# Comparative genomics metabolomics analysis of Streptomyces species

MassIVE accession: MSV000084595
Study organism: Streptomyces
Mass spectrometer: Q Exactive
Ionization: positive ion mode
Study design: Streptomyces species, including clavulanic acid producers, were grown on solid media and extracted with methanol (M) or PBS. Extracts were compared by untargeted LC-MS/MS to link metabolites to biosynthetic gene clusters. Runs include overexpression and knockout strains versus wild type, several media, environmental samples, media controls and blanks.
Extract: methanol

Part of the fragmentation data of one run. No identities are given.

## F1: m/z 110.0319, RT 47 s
# +++ (over 40%)
86.9932 / 105.0036 / 100.0247 / 82.0143

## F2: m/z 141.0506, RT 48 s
# +++ (over 40%)
119.0191 / 137.0295
# ++ (10 to 40%)
101.0255 / 119.0361
# + (up to 10%)
101.0087 / 100.0248 / 114.0403 / 118.0351 / 132.0507 / 105.0037 / 113.9639

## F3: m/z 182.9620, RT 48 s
# +++ (over 40%)
134.9988 / 162.9936 / 153.0093
# ++ (10 to 40%)
172.9779
# + (up to 10%)
116.9884 / 144.9831 / 105.0035

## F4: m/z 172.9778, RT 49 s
# +++ (over 40%)
162.9938
# ++ (10 to 40%)
134.9990 / 153.0095 / 105.0036
# + (up to 10%)
172.9781 / 144.9832 / 145.0346 / 155.0188 / 123.0141 / 131.0190 / 163.0452

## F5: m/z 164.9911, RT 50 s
# +++ (over 40%)
137.0118 / 155.0222
# ++ (10 to 40%)
142.0349 / 119.0191 / 164.9916
# + (up to 10%)
160.0455 / 119.0013 / 101.0255 / 105.0036

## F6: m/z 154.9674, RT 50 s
# +++ (over 40%)
134.9989 / 153.0094 / 132.0205 / 145.0346
# ++ (10 to 40%)
131.0191 / 105.0036 / 137.0119 / 102.0223 / 150.0313 / 109.0056 / 120.0326 / 127.0728 / 144.9830 / 123.0141
# + (up to 10%)
149.0301 / 100.0246 / 81.0341 / 77.0091

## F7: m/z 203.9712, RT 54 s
# +++ (over 40%)
193.9873 / 165.9921 / 137.9972
# ++ (10 to 40%)
156.0077 / 203.9716 / 136.9963
# + (up to 10%)
175.9764 / 192.9862 / 164.9913 / 155.0069 / 135.9997 / 147.9813 / 119.9867 / 191.9896 / 163.9946

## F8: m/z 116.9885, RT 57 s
# +++ (over 40%)
105.0037 / 100.0248
# ++ (10 to 40%)
107.0012 / 86.9932 / 106.0044
# + (up to 10%)
101.0256 / 102.0224 / 82.0144 / 116.9885 / 110.0091 / 88.9908 / 103.0147

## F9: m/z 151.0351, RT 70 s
# +++ (over 40%)
129.0205 / 101.0255 / 106.0044
# ++ (10 to 40%)
119.0361 / 147.0310 / 128.0194 / 105.0037 / 100.0248 / 107.9602 / 124.0148 / 87.9939 / 118.0352
# + (up to 10%)
123.0141 / 83.0149 / 146.0298 / 86.9932 / 111.0098 / 107.0733

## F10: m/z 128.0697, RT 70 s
# +++ (over 40%)
100.0247 / 86.9932 / 82.0144 / 105.0036
# ++ (10 to 40%)
128.0693 / 118.0351 / 110.0089 / 86.0548 / 85.0514
# + (up to 10%)
86.0485 / 123.0139

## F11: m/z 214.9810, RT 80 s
# +++ (over 40%)
172.9884 / 154.9778
# ++ (10 to 40%)
139.9544 / 214.9812
# + (up to 10%)
157.9650 / 136.9671 / 121.9439

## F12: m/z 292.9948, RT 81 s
# +++ (over 40%)
154.9778 / 172.9884 / 214.9812 / 232.9918
# + (up to 10%)
136.9670 / 139.9543

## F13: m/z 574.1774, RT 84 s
# +++ (over 40%)
232.0614 / 366.1089 / 233.0646
# ++ (10 to 40%)
365.1057 / 203.0527
# + (up to 10%)
185.0420 / 144.9929 / 204.0559 / 250.0587 / 251.0599 / 186.0452 / 293.0709

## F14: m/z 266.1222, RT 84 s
# +++ (over 40%)
139.0727 / 128.0568
# ++ (10 to 40%)
127.0729 / 180.0234 / 140.0761
# + (up to 10%)
205.9274 / 128.0777 / 78.0140 / 165.0066 / 162.0129 / 188.9244 / 86.0355 / 140.0681 / 203.9302

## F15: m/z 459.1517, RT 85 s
# +++ (over 40%)
118.0866 / 232.0615 / 72.0815 / 233.0645
# ++ (10 to 40%)
134.0327 / 251.0831 / 250.0814 / 135.0367
# + (up to 10%)
250.0574 / 144.9935 / 268.0707

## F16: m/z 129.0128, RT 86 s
# +++ (over 40%)
108.0165
# ++ (10 to 40%)
99.0114
# + (up to 10%)
100.0011 / 101.0053 / 112.0127

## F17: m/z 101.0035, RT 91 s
# +++ (over 40%)
82.0117
# ++ (10 to 40%)
101.0038 / 91.0169 / 90.0237
# + (up to 10%)
83.0498 / 78.0152 / 73.0064 / 87.0206

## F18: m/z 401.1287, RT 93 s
# +++ (over 40%)
134.0327 / 250.0798 / 174.0387
# ++ (10 to 40%)
245.0513 / 215.0289 / 139.0731 / 185.0295 / 233.0407
# + (up to 10%)
155.0191 / 323.0856 / 250.1048 / 143.0189 / 145.0360 / 157.0348 / 173.0295 / 275.1218 / 263.0612 / 343.0084

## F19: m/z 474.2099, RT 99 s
# +++ (over 40%)
127.0729 / 139.0728
# ++ (10 to 40%)
212.0948
# + (up to 10%)
265.1385 / 140.0784 / 128.0778

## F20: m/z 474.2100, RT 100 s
# +++ (over 40%)
127.0729 / 139.0728
# ++ (10 to 40%)
212.0946
# + (up to 10%)
140.0763 / 128.0778 / 265.1385 / 128.0696

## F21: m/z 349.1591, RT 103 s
# +++ (over 40%)
211.0940 / 223.0939 / 139.0727
# + (up to 10%)
191.1040 / 85.0291 / 165.0882 / 193.0836 / 349.1587 / 127.0727 / 153.0888

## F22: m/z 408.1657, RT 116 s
# +++ (over 40%)
199.0940 / 153.0884
# ++ (10 to 40%)
210.0796

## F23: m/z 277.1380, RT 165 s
# +++ (over 40%)
139.0728
# ++ (10 to 40%)
139.0586 / 138.0550
# + (up to 10%)
127.0729 / 145.0692 / 169.0692 / 277.1396 / 127.0588 / 151.0729 / 126.0553 / 144.0655 / 84.0449

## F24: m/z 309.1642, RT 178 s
# +++ (over 40%)
139.0728 / 151.0728
# ++ (10 to 40%)
127.0728 / 183.0990 / 171.0990
# + (up to 10%)
177.0661 / 138.0550

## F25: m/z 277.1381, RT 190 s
# +++ (over 40%)
139.0727 / 277.1380
# ++ (10 to 40%)
127.0728 / 151.0727

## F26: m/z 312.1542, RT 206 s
# +++ (over 40%)
123.0919 / 312.1553 / 212.1393
# ++ (10 to 40%)
195.1128
# + (up to 10%)
70.0658 / 213.1230

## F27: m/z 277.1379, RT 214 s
# +++ (over 40%)
139.0726 / 277.1379 / 127.0728
# ++ (10 to 40%)
151.0726

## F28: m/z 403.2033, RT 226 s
# +++ (over 40%)
139.0728 / 127.0729
# ++ (10 to 40%)
151.0728
# + (up to 10%)
277.1382

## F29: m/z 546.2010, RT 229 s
# +++ (over 40%)
174.0388 / 279.1066 / 290.0861
# ++ (10 to 40%)
152.0568
# + (up to 10%)
279.1367 / 70.0656 / 242.1178

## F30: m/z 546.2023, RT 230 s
# +++ (over 40%)
174.0388 / 279.1064 / 290.0856
# ++ (10 to 40%)
152.0569

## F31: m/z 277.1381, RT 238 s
# +++ (over 40%)
139.0727 / 277.1381 / 127.0728
# ++ (10 to 40%)
151.0727

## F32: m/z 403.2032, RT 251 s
# +++ (over 40%)
139.0728 / 127.0729
# ++ (10 to 40%)
151.0728
# + (up to 10%)
277.1382

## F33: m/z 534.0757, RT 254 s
# +++ (over 40%)
327.1040 / 267.0826 / 207.0617 / 409.0281 / 309.0934 / 283.9802
# ++ (10 to 40%)
265.9698 / 225.0719 / 391.0177 / 202.0563 / 223.9590 / 162.0611 / 205.9491 / 285.0934 / 220.0670 / 144.0507 / 269.0801 / 329.1038

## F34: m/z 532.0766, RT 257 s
# +++ (over 40%)
327.1036 / 267.0827 / 207.0617 / 309.0932 / 407.0298 / 281.9823
# ++ (10 to 40%)
202.0561 / 389.0199 / 263.9716 / 221.9609 / 203.9511 / 225.0717 / 162.0612 / 285.0934 / 144.0507 / 345.1132 / 220.0674 / 209.0778

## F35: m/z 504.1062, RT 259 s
# +++ (over 40%)
325.0707 / 218.0337 / 200.0230 / 160.0282
# ++ (10 to 40%)
343.0813 / 142.0176 / 178.0384
# + (up to 10%)
182.0119 / 236.0427 / 223.0392

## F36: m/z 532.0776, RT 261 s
# +++ (over 40%)
267.0827 / 327.1037 / 207.0615 / 309.0931 / 407.0299 / 281.9822 / 202.0561
# ++ (10 to 40%)
263.9717 / 389.0197 / 225.0721 / 203.9505 / 285.0927 / 221.9609 / 162.0610 / 144.0506 / 345.1131 / 220.0670 / 209.0776

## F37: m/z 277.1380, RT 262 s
# +++ (over 40%)
139.0727
# ++ (10 to 40%)
127.0729 / 277.1381 / 151.0728

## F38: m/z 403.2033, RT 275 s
# +++ (over 40%)
139.0728 / 127.0729
# ++ (10 to 40%)
151.0727
# + (up to 10%)
277.1380

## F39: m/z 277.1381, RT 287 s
# +++ (over 40%)
139.0727
# ++ (10 to 40%)
127.0729 / 277.1381 / 151.0727

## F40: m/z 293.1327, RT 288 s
# +++ (over 40%)
139.0727 / 127.0729
# ++ (10 to 40%)
155.0675
# + (up to 10%)
167.0676

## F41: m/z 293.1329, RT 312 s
# +++ (over 40%)
139.0728 / 127.0729
# ++ (10 to 40%)
155.0677
# + (up to 10%)
167.0675

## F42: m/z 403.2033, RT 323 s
# +++ (over 40%)
139.0728 / 127.0729
# ++ (10 to 40%)
151.0728
# + (up to 10%)
277.1381

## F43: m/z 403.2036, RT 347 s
# +++ (over 40%)
139.0728 / 127.0729
# ++ (10 to 40%)
151.0727
# + (up to 10%)
277.1382

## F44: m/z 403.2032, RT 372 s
# +++ (over 40%)
139.0728 / 127.0729
# ++ (10 to 40%)
151.0728
# + (up to 10%)
277.1381

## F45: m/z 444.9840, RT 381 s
# +++ (over 40%)
219.0177 / 177.0071 / 331.0339 / 158.9966
# ++ (10 to 40%)
237.0283 / 363.0603 / 303.0387 / 165.0071
# + (up to 10%)
201.0068 / 195.0174 / 289.0241 / 317.0174 / 146.9966 / 140.9855 / 349.0446 / 345.0499 / 275.0417 / 300.9427

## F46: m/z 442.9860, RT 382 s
# +++ (over 40%)
219.0176 / 177.0072 / 158.9966 / 331.0336
# ++ (10 to 40%)
237.0284 / 363.0598 / 303.0386 / 165.0071
# + (up to 10%)
317.0187 / 195.0179 / 146.9963 / 201.0075 / 289.0233 / 140.9854 / 298.9437 / 345.0498 / 275.0439 / 349.0437

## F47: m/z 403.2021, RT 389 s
# +++ (over 40%)
139.0727 / 127.0729
# ++ (10 to 40%)
151.0728
# + (up to 10%)
277.1378 / 86.0971

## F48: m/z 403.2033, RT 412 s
# +++ (over 40%)
139.0728 / 127.0729
# ++ (10 to 40%)
151.0728
# + (up to 10%)
277.1381

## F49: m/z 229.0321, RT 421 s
# +++ (over 40%)
116.0709 / 86.0970
# ++ (10 to 40%)
70.0658
# + (up to 10%)
229.0334

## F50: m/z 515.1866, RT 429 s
# +++ (over 40%)
139.0727 / 127.0728
# ++ (10 to 40%)
277.1379 / 265.1378 / 151.0727

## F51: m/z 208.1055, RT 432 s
# +++ (over 40%)
139.0726
# ++ (10 to 40%)
127.0728 / 151.0726
# + (up to 10%)
97.0513

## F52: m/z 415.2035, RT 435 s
# +++ (over 40%)
139.0727
# ++ (10 to 40%)
278.1400 / 127.0728 / 151.0727 / 140.0760 / 277.1380 / 290.1397 / 152.0775
# + (up to 10%)
140.0680 / 289.1379 / 128.0764 / 128.0695

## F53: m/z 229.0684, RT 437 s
# +++ (over 40%)
116.0709 / 86.0970
# ++ (10 to 40%)
229.0682 / 70.0658

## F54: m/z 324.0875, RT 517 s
# +++ (over 40%)
260.0893 / 324.0865
# ++ (10 to 40%)
232.0945 / 262.0168 / 216.0634
# + (up to 10%)
211.0690 / 123.1171 / 81.0717 / 202.1081 / 205.0995 / 84.0825 / 86.0981 / 70.0669 / 306.2063 / 145.0494 / 136.0758 / 306.1315 / 143.0944

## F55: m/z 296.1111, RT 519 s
# +++ (over 40%)
296.1114
# + (up to 10%)
105.0702 / 121.0650 / 136.0758 / 177.0544 / 81.0705 / 93.0703 / 72.0815 / 70.0659 / 91.0547 / 86.0971 / 145.0287 / 278.1412 / 264.0863 / 278.1054 / 84.0813 / 238.1125 / 84.0450

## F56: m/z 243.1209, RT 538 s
# +++ (over 40%)
172.0062 / 183.0223
# ++ (10 to 40%)
243.1202
# + (up to 10%)
211.0171 / 197.0379 / 129.9958 / 86.0970

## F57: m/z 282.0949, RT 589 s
# +++ (over 40%)
241.1411
# ++ (10 to 40%)
282.0948 / 183.0265
# + (up to 10%)
169.0108 / 114.0665

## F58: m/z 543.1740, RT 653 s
# +++ (over 40%)
389.1427 / 388.1387
# ++ (10 to 40%)
204.0633 / 190.0475 / 205.0670
# + (up to 10%)
191.0511 / 148.0132

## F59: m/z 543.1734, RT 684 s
# +++ (over 40%)
389.1426 / 388.1381
# ++ (10 to 40%)
204.0632 / 205.0670 / 190.0475 / 184.0735
# + (up to 10%)
191.0509 / 185.0772 / 86.0970 / 186.0782 / 387.1325

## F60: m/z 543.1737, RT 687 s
# +++ (over 40%)
389.1425 / 388.1385
# ++ (10 to 40%)
204.0632 / 184.0734 / 205.0669 / 190.0475
# + (up to 10%)
185.0771 / 191.0509 / 86.0970 / 186.0779

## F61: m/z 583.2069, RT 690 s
# +++ (over 40%)
388.1394
# ++ (10 to 40%)
204.0633 / 190.0477 / 389.1423
# + (up to 10%)
182.0816 / 105.0705 / 109.1016 / 510.2263 / 91.0548 / 205.0693

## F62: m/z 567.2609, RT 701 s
# +++ (over 40%)
550.2535
# ++ (10 to 40%)
490.2346 / 81.0707
# + (up to 10%)
105.0707 / 476.2162 / 365.1464 / 95.0863 / 504.2135 / 474.2043 / 462.2381 / 107.0862 / 364.1401 / 519.2349 / 489.2244 / 93.0707 / 182.0821 / 540.2700 / 508.2397

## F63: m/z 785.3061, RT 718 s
# +++ (over 40%)
389.1475 / 419.1542
# ++ (10 to 40%)
387.1313
# + (up to 10%)
204.0625 / 184.0741 / 405.1416

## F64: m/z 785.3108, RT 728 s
# +++ (over 40%)
389.1472 / 419.1577 / 387.1318
# + (up to 10%)
184.0739 / 86.0969 / 204.0635 / 203.0553 / 81.0704 / 95.0862 / 107.0861

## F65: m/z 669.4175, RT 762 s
# +++ (over 40%)
669.4127
# ++ (10 to 40%)
177.0887 / 273.1460
# + (up to 10%)
261.1458 / 436.2585 / 421.2354 / 109.0263 / 134.0705 / 405.2401 / 639.4034 / 311.1625 / 287.1622 / 357.2041 / 339.1945 / 382.2107 / 621.3939 / 122.0341 / 577.3567

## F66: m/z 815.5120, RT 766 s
# +++ (over 40%)
815.5135 / 184.0735
# ++ (10 to 40%)
86.0970
# + (up to 10%)
389.1457 / 125.0007 / 185.0778 / 199.0950 / 109.1022 / 95.0864 / 155.0681 / 243.1216 / 107.0866 / 111.0430 / 81.0708 / 95.0499 / 93.0713 / 105.0712 / 119.0865

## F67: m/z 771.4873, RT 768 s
# +++ (over 40%)
771.4864 / 389.1472
# ++ (10 to 40%)
405.1426
# + (up to 10%)
387.1334 / 171.0637 / 121.1017 / 155.0686 / 388.1410 / 111.0423 / 95.0861 / 199.0952 / 127.0376 / 109.1017 / 331.1744 / 93.0705 / 119.0858

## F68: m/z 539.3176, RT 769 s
# +++ (over 40%)
539.3201 / 339.1778
# ++ (10 to 40%)
153.0523
# + (up to 10%)
109.1016 / 81.0705

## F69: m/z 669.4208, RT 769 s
# +++ (over 40%)
273.1461 / 177.0887
# ++ (10 to 40%)
436.2583 / 421.2344 / 105.0703 / 261.1461 / 356.1964 / 109.0264 / 134.0703 / 248.1386 / 405.2407 / 330.1799 / 192.1115
# + (up to 10%)
357.2033 / 651.3683 / 202.0965 / 327.1937 / 287.1608

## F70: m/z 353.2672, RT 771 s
# +++ (over 40%)
353.2670 / 81.0705 / 95.0860 / 121.0650
# ++ (10 to 40%)
335.2943 / 109.1015 / 93.0704 / 165.0912 / 71.0863 / 83.0862 / 121.1014 / 89.0602 / 227.1275 / 105.0703 / 135.1169 / 107.0859 / 97.1016 / 123.1171

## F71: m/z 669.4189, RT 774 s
# +++ (over 40%)
273.1462 / 177.0887
# ++ (10 to 40%)
356.1958 / 248.1382 / 134.0703 / 261.1464 / 109.0264
# + (up to 10%)
274.1538 / 202.0965 / 330.1808 / 436.2590 / 421.2344 / 327.1928 / 122.0339 / 159.0784 / 287.1608 / 192.1123 / 337.1779

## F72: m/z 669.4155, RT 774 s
# +++ (over 40%)
273.1462 / 177.0888
# ++ (10 to 40%)
356.1960 / 248.1385 / 134.0704 / 261.1463 / 109.0264 / 274.1539
# + (up to 10%)
202.0965 / 330.1813 / 159.0784 / 192.1118 / 327.1927 / 436.2575 / 122.0339 / 287.1607 / 113.0967 / 652.2880

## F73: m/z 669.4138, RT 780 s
# +++ (over 40%)
273.1460 / 382.2113 / 177.0886
# ++ (10 to 40%)
302.1487 / 134.0703 / 353.2086 / 669.4105 / 261.1461 / 274.1537 / 287.1257 / 192.1120
# + (up to 10%)
122.0340 / 339.1928 / 287.1619 / 207.0992 / 447.2505 / 259.1303 / 109.0263

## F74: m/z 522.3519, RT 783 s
# +++ (over 40%)
184.0734
# ++ (10 to 40%)
86.0970 / 125.0001
# + (up to 10%)
522.3552 / 435.3077 / 104.1074
